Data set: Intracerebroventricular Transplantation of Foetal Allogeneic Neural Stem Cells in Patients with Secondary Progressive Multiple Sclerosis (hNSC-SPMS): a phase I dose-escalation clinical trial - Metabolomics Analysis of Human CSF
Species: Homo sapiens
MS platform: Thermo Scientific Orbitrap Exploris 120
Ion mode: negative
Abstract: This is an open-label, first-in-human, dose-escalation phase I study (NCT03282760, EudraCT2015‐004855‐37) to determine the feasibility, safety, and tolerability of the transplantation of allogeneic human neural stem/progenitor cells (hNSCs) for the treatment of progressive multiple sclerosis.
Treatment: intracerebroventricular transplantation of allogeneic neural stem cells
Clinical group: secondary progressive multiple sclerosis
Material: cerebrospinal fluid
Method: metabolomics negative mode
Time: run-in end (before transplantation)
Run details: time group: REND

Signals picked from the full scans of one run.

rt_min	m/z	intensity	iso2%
0.65	262.7840	9.2e5	-
0.65	154.9337	8.1e5	-
0.65	182.9472	7.1e5	-
0.65	264.7811	7.1e5	-
0.65	115.0037	1.2e6	-
0.65	572.1118	2.5e5	-
0.66	706.4862	1.4e6	-
0.66	764.4448	9.7e5	-
0.66	332.7508	9.5e5	-
0.66	787.4702	9.4e5	-
0.66	156.8778	7.9e5	-
0.66	282.7778	1.0e6	-
0.66	286.7720	1.0e6	-
0.66	108.9020	5.7e5	-
0.66	192.9885	3.5e5	-
0.66	125.0011	2.0e5	-
0.67	260.9791	7.4e5	-
0.67	205.0176	6.7e5	-
0.67	124.9914	4.4e5	-
0.67	200.9726	1.5e6	-
0.67	499.0397	1.4e6	-
0.67	128.0353	7.5e5	-
0.67	219.0454	6.6e5	-
0.67	74.9619	3.1e5	-
0.68	619.0197	1.3e6	-
0.68	349.0492	1.3e6	-
0.68	309.0681	1.2e6	-
0.68	267.0463	1.2e6	-
0.68	403.0833	1.0e6	-
0.68	431.0525	9.4e5	-
0.68	118.0510	8.3e5	-
0.68	320.9971	8.2e5	-
0.68	343.0622	8.1e5	-
0.68	714.9550	7.5e5	-
0.68	358.9953	7.3e5	-
0.68	632.9522	6.9e5	-
0.68	473.0743	6.6e5	-
0.68	267.0721	6.5e5	-
0.68	200.0541	6.5e5	-
0.68	701.0225	5.9e5	-
0.68	484.9774	5.7e5	-
0.68	187.0378	5.1e5	-
0.68	555.0772	5.0e5	-
0.68	440.9986	4.2e5	-
0.68	796.9578	4.0e5	-
0.68	159.0299	3.8e5	-
0.68	830.9534	3.7e5	-
0.68	298.1144	3.5e5	-
0.68	194.9887	3.2e5	-
0.68	170.0435	2.8e5	-
0.68	738.9999	1.3e6	-
0.68	88.0404	1.3e6	-
0.68	391.0711	1.1e6	-
0.68	325.1253	1.1e6	-
0.68	177.0405	8.5e5	-
0.68	821.0028	8.1e5	-
0.68	235.0200	6.8e5	-
0.68	114.0278	5.3e5	-
0.68	567.0063	4.8e5	-
0.68	213.0494	4.6e5	-
0.68	125.0244	4.1e5	-
0.68	413.0530	3.9e5	-
0.68	83.0251	2.8e5	-
0.68	553.0119	2.3e5	-
0.68	388.9846	1.5e5	-
0.68	635.0144	1.4e5	-
0.69	130.0622	9.2e5	-
0.69	121.0507	5.5e5	-
0.69	294.0684	4.7e5	-
0.69	317.0231	4.2e5	-
0.69	724.9840	4.1e5	-
0.69	249.0469	3.4e5	-
0.69	331.0501	2.9e5	-
0.69	860.9949	2.4e5	-
0.69	154.0622	9.0e5	-
0.69	327.0050	2.7e5	-
0.69	112.9857	1.1e6	-
0.69	245.0642	1.0e6	-
0.69	297.1191	1.0e6	-
0.69	327.0674	4.3e5	-
0.69	523.0020	3.7e5	-
0.69	245.0019	2.4e5	-
0.69	673.0283	1.6e5	-
0.70	191.0197	1.3e6	-
0.70	337.0154	1.1e6	-
0.70	353.0725	9.8e5	-
0.70	194.9911	8.5e5	-
0.70	197.0431	8.3e5	-
0.70	83.0139	7.0e5	-
0.70	165.0769	7.0e5	-
0.70	73.0295	5.0e5	-
0.70	157.0870	4.7e5	-
0.70	197.0680	4.1e5	-
0.70	245.0779	4.0e5	-
0.70	184.0591	3.3e5	-
0.70	147.0299	2.6e5	-
0.70	398.9880	2.3e5	-
0.70	628.9659	1.8e5	-
0.70	778.9920	6.2e5	-
0.70	658.0004	3.9e5	-
0.70	246.0748	2.8e5	-
0.70	93.0013	2.7e5	-
0.70	577.0096	2.6e5	-
0.70	630.9806	2.4e5	-
0.70	672.9915	2.2e5	-
0.70	332.0035	1.9e5	-
0.70	464.9595	1.7e5	-
0.71	591.0250	1.0e6	-
0.71	495.0061	7.4e5	-
0.71	164.0717	6.9e5	-
0.71	467.0112	6.1e5	-
0.71	567.0272	4.4e5	-
0.71	572.9754	3.8e5	-
0.71	370.9924	3.8e5	-
0.71	386.9429	3.5e5	-
0.71	408.9693	3.2e5	-
0.71	468.9458	3.2e5	-
0.71	549.0145	3.0e5	-
0.71	658.9758	2.8e5	-
0.71	654.9790	2.7e5	-
0.71	347.0197	2.6e5	-
0.71	649.0302	2.6e5	-
0.71	778.9553	2.3e5	-
0.71	820.9182	1.8e5	-
0.71	553.9466	1.6e5	-
0.71	696.9890	1.2e6	-
0.71	560.9779	1.1e6	-
0.71	575.9969	7.8e5	-
0.71	153.0169	6.7e5	-
0.71	709.9789	4.4e5	-
0.71	221.0019	3.9e5	-
0.71	682.9741	3.6e5	-
0.71	627.9348	2.3e5	-
0.71	754.9943	2.3e5	-
0.71	740.9790	2.2e5	-
0.71	127.0378	2.0e5	-
0.71	590.9411	2.0e5	-
0.71	494.9951	1.9e5	-
0.71	287.9772	1.7e5	-
0.71	241.0565	1.7e5	-
0.72	75.0088	1.3e6	-
0.72	545.9727	9.2e5	-
0.72	666.9424	5.5e5	-
0.72	566.4705	4.0e5	-
0.72	490.9724	3.9e5	-
0.72	661.9693	3.1e5	-
0.72	763.9647	3.1e5	-
0.72	512.9866	2.5e5	-
0.72	304.9400	2.2e5	-
0.72	678.9399	1.9e5	-
0.72	182.9887	1.0e6	-
0.72	436.9642	5.9e5	-
0.72	85.0295	5.4e5	-
0.72	570.9415	4.4e5	-
0.72	623.9228	3.1e5	-
0.72	326.9663	2.9e5	-
0.72	690.9035	2.8e5	-
0.72	772.9063	2.5e5	-
0.72	590.9886	2.0e5	-
0.72	782.9577	1.9e5	-
0.72	537.4496	1.7e5	-
0.72	548.9777	1.4e5	-
0.73	396.9717	1.4e6	-
0.73	720.9503	1.3e6	-
0.73	606.9705	1.2e6	-
0.73	166.9938	1.2e6	-
0.73	84.9907	1.2e6	-
0.73	248.9968	1.1e6	-
0.73	314.9687	9.4e5	-
0.73	651.9371	9.1e5	-
0.73	844.9638	8.0e5	-
0.73	100.9856	7.0e5	-
0.73	884.9566	6.9e5	-
0.73	466.9538	5.7e5	-
0.73	354.9611	5.0e5	-
0.73	288.9895	3.9e5	-
0.73	697.9929	3.4e5	-
0.73	120.0316	3.2e5	-
0.73	369.9801	3.0e5	-
0.73	729.9750	2.5e5	-
0.73	596.9368	2.3e5	-
0.73	860.9375	1.8e5	-
0.73	702.9706	1.7e5	-
0.73	812.8983	1.5e5	-
0.73	556.9442	1.2e6	-
0.73	478.9748	1.2e6	-
0.73	232.9655	9.6e5	-
0.73	802.9534	9.2e5	-
0.73	442.9926	8.3e5	-
0.73	630.9318	7.4e5	-
0.73	518.9673	7.1e5	-
0.73	600.9709	6.1e5	-
0.73	681.9622	5.9e5	-
0.73	548.9570	5.6e5	-
0.73	908.9178	5.6e5	-
0.73	728.8805	5.6e5	-
0.73	642.9811	5.4e5	-
0.73	524.9957	4.6e5	-
0.73	510.0252	4.5e5	-
0.73	599.4566	4.4e5	-
0.73	507.9270	3.7e5	-
0.73	675.8980	3.7e5	-
0.73	483.9659	3.6e5	-
0.73	558.4549	3.4e5	-
0.73	585.9362	2.8e5	-
0.73	686.8696	2.8e5	-
0.73	553.9594	2.7e5	-
0.73	697.9114	2.7e5	-
0.73	713.4367	2.6e5	-
0.73	974.8888	2.6e5	-
0.73	760.8858	2.3e5	-
0.73	626.9664	2.3e5	-
0.73	608.9004	2.1e5	-
0.73	814.9061	1.9e5	-
0.73	443.0135	1.8e5	-
0.73	428.9770	1.8e5	-
0.73	304.0084	1.5e5	-
0.74	618.9509	1.1e6	-
0.74	360.9895	7.4e5	-
0.74	745.9204	5.8e5	-
0.74	611.9435	4.9e5	-
0.74	757.9011	4.3e5	-
0.74	620.9678	3.8e5	-
0.74	585.9652	3.7e5	-
0.74	597.9455	3.3e5	-
0.74	497.9632	3.1e5	-
0.74	525.0166	3.0e5	-
0.74	582.9221	2.0e5	-
0.74	577.9208	2.0e5	-
0.74	593.8949	1.8e5	-
0.74	414.0064	1.7e5	-
0.74	220.9445	1.6e5	-
0.74	91.0221	1.2e6	-
0.74	662.9086	7.7e5	-
0.74	182.0128	6.9e5	-
0.74	548.9286	4.2e5	-
0.74	798.9028	3.7e5	-
0.74	278.9865	3.6e5	-
0.74	517.9567	3.5e5	-
0.74	524.9386	3.0e5	-
0.74	574.9528	2.9e5	-
0.74	900.9299	1.5e5	-
0.74	577.9495	1.1e6	-
0.74	700.9540	7.4e5	-
0.74	524.9675	7.4e5	-
0.74	504.9712	7.3e5	-
0.74	744.9116	6.9e5	-
0.74	716.8996	4.9e5	-
0.74	584.9392	4.4e5	-
0.74	619.4528	3.6e5	-
0.74	603.9278	3.6e5	-
0.74	538.9648	3.2e5	-
0.74	768.8727	3.1e5	-
0.74	777.8975	3.0e5	-
0.74	769.8809	2.7e5	-
0.74	830.8800	2.7e5	-
0.74	695.8943	2.6e5	-
0.74	916.8468	2.5e5	-
0.74	476.9574	2.4e5	-
0.74	660.9563	2.2e5	-
0.74	98.0248	1.9e5	-
0.74	615.9081	1.8e5	-
0.75	557.9535	1.1e6	-
0.75	610.9353	1.0e6	-
0.75	692.9386	8.6e5	-
0.75	569.9339	7.6e5	-
0.75	826.9147	7.5e5	-
0.75	536.9479	7.0e5	-
0.75	580.9054	5.2e5	-
0.75	642.9121	5.1e5	-
0.75	632.9488	4.7e5	-
0.75	659.9248	3.8e5	-
0.75	794.9376	3.8e5	-
0.75	656.9109	3.3e5	-
0.75	693.4400	3.3e5	-
0.75	638.9194	2.9e5	-
0.75	884.8990	2.9e5	-
0.75	734.4421	2.6e5	-
0.75	732.9020	2.5e5	-
0.75	680.9172	2.5e5	-
0.75	635.9911	2.2e5	-
0.75	544.9350	2.0e5	-
0.75	512.9579	1.9e5	-
0.75	799.4043	1.6e5	-
0.75	613.8910	1.6e5	-
0.75	786.9221	1.4e6	-
0.75	671.9332	8.3e5	-
0.75	591.9472	6.1e5	-
0.75	573.9555	3.5e5	-
0.75	565.9401	3.5e5	-
0.75	712.9631	3.4e5	-
0.75	618.9228	3.3e5	-
0.75	578.4511	3.2e5	-
0.75	562.9259	3.1e5	-
0.75	738.9138	2.9e5	-
0.75	624.9316	2.9e5	-
0.75	712.9060	2.8e5	-
0.75	847.9205	2.8e5	-
0.75	654.8931	2.4e5	-
0.75	183.0136	2.3e5	-
0.75	190.9550	2.2e5	-
0.75	691.9007	2.2e5	-
0.75	834.8448	2.2e5	-
0.75	138.9993	2.1e5	-
0.75	826.8579	2.1e5	-
0.75	578.9285	2.0e5	-
0.75	736.9239	2.0e5	-
0.75	615.9539	1.5e5	-
0.75	494.9488	1.5e5	-
0.75	479.9784	1.4e5	-
0.76	164.9781	6.3e5	-
0.76	142.9962	5.6e5	-
0.76	533.9861	5.1e5	-
0.76	546.4744	4.0e5	-
0.76	487.9308	3.2e5	-
0.76	495.9464	3.1e5	-
0.76	788.9368	2.8e5	-
0.76	560.9091	2.7e5	-
0.76	880.9057	2.6e5	-
0.76	509.9437	2.5e5	-
0.76	664.4194	2.2e5	-
0.76	542.9284	2.2e5	-
0.76	758.4027	2.1e5	-
0.76	933.8867	2.0e5	-
0.76	870.9404	1.9e5	-
0.76	863.8653	1.4e5	-
0.76	924.8919	1.4e5	-
0.76	712.9346	7.5e5	-
0.76	683.9137	5.0e5	-
0.76	581.9146	4.4e5	-
0.76	720.9213	2.7e5	-
0.76	517.4533	2.5e5	-
0.76	529.9401	2.4e5	-
0.76	854.9092	2.2e5	-
0.76	297.0473	1.6e5	-
0.76	256.2363	1.6e5	-
0.77	640.9637	4.0e5	-
0.77	100.0097	3.8e5	-
0.77	634.8969	3.0e5	-
0.77	475.9501	2.9e5	-
0.77	753.9078	2.5e5	-
0.77	650.8993	2.5e5	-
0.77	811.8886	1.6e5	-
0.77	615.4591	1.3e5	-
0.77	659.9524	1.1e6	-
0.77	558.9612	4.9e5	-
0.77	606.9421	4.6e5	-
0.77	644.9291	4.1e5	-
0.77	679.9198	3.4e5	-
0.77	652.4386	3.3e5	-
0.77	717.4016	2.9e5	-
0.77	672.4348	2.7e5	-
0.77	736.8961	2.7e5	-
0.77	631.4330	2.6e5	-
0.77	705.4208	2.4e5	-
0.77	840.4055	1.3e5	-
0.77	139.0377	1.3e5	-
0.78	762.9609	1.3e6	-
0.78	622.9160	1.2e6	-
0.78	663.9177	6.1e5	-
0.78	528.9323	6.0e5	-
0.78	688.9728	5.2e5	-
0.78	601.9108	3.3e5	-
0.78	815.9430	3.2e5	-
0.78	708.9403	2.6e5	-
0.78	611.4371	2.5e5	-
0.78	932.8784	2.2e5	-
0.78	671.9049	2.1e5	-
0.78	589.9015	1.8e5	-
0.78	546.9779	1.7e5	-
0.78	766.4178	1.4e5	-
0.78	647.9716	8.9e5	-
0.78	810.8834	7.2e5	-
0.78	589.9303	5.2e5	-
0.78	647.9441	4.0e5	-
0.78	607.4722	3.4e5	-
0.78	767.9339	3.3e5	-
0.78	859.9007	2.6e5	-
0.78	676.9056	2.1e5	-
0.78	746.4227	2.0e5	-
0.78	742.4573	1.9e5	-
0.78	754.4378	1.9e5	-
0.78	213.0856	1.7e5	-
0.78	641.4649	1.7e5	-
0.78	411.9908	7.5e5	-
0.78	733.9402	6.8e5	-
0.78	673.9502	4.7e5	-
0.78	626.9376	4.7e5	-
0.78	851.8842	3.7e5	-
0.78	850.8753	3.4e5	-
0.78	681.4594	3.4e5	-
0.78	802.8963	2.6e5	-
0.78	904.8676	1.9e5	-
0.78	660.9311	1.5e5	-
0.78	832.8962	1.5e5	-
0.79	868.9252	9.1e5	-
0.79	721.9586	6.3e5	-
0.79	741.9554	4.9e5	-
0.79	782.9571	3.0e5	-
0.79	787.9277	3.0e5	-
